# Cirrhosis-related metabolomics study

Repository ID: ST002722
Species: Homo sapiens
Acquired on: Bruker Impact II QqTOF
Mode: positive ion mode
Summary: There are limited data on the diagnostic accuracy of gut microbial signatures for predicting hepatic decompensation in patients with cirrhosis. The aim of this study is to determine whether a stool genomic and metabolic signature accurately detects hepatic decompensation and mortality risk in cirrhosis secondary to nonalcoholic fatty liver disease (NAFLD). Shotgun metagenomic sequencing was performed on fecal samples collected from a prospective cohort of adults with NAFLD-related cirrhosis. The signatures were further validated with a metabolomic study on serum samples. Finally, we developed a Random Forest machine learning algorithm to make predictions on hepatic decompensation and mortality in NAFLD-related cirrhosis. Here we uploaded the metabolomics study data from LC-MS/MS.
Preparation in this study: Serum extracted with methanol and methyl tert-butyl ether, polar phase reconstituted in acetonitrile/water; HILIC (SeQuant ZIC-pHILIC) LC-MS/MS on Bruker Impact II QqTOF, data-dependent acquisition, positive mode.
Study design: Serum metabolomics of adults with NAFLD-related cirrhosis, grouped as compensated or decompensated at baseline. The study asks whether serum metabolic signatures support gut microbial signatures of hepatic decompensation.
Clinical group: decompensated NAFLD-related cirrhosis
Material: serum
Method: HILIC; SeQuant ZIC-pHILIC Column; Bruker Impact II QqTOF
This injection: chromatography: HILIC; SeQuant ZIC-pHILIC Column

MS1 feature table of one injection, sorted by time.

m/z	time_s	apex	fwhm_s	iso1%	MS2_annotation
308.207	175	1.2e4	15	-
271.155	175	9.6e3	15	-
289.165	175	5.8e3	15	-
598.380	175	5.7e3	12	-
331.129	175	4.0e3	15	-	C17H19N2O5+
195.123	178	1.3e5	15	9
165.112	178	1.0e4	15	-
212.150	178	5.8e3	15	-
133.086	178	5.8e3	18	-
89.060	178	5.3e3	15	-
177.112	178	2.9e3	15	-
259.154	181	2.6e4	15	16	C13H23O5+
277.166	181	9.0e3	15	-
184.133	181	8.6e3	15	-	C10H18NO2+
155.070	181	8.0e3	21	-
202.144	181	6.5e3	12	-	C10H20NO3+
173.081	184	2.4e4	18	10
114.092	184	2.1e4	15	7
241.144	184	7.8e3	18	-
137.060	184	3.7e3	18	-
159.066	187	6.7e3	18	-
144.102	187	5.5e3	15	-
227.128	193	3.9e4	20	14
245.139	193	3.8e4	18	14
263.150	193	1.0e4	18	13	C12H23O6+
280.176	193	2.7e3	15	-
185.129	204	8.2e4	14	10	C9H17N2O2+
151.097	204	5.6e4	12	8
89.060	204	7.5e3	12	-
126.092	204	7.1e3	14	-	C7H12NO+
168.123	204	6.0e3	12	-
187.144	207	4.3e3	15	-
125.108	207	3.2e3	17	-
100.076	213	8.4e3	15	-
114.067	216	3.8e3	129	-
171.102	228	5.0e3	65	-	C9H15O3+
271.165	228	2.7e3	30	-	C13H23N2O4+
173.129	231	1.9e4	15	9	C8H17N2O2+
153.091	231	4.3e3	65	-	C9H13O2+
185.104	231	2.8e3	30	-
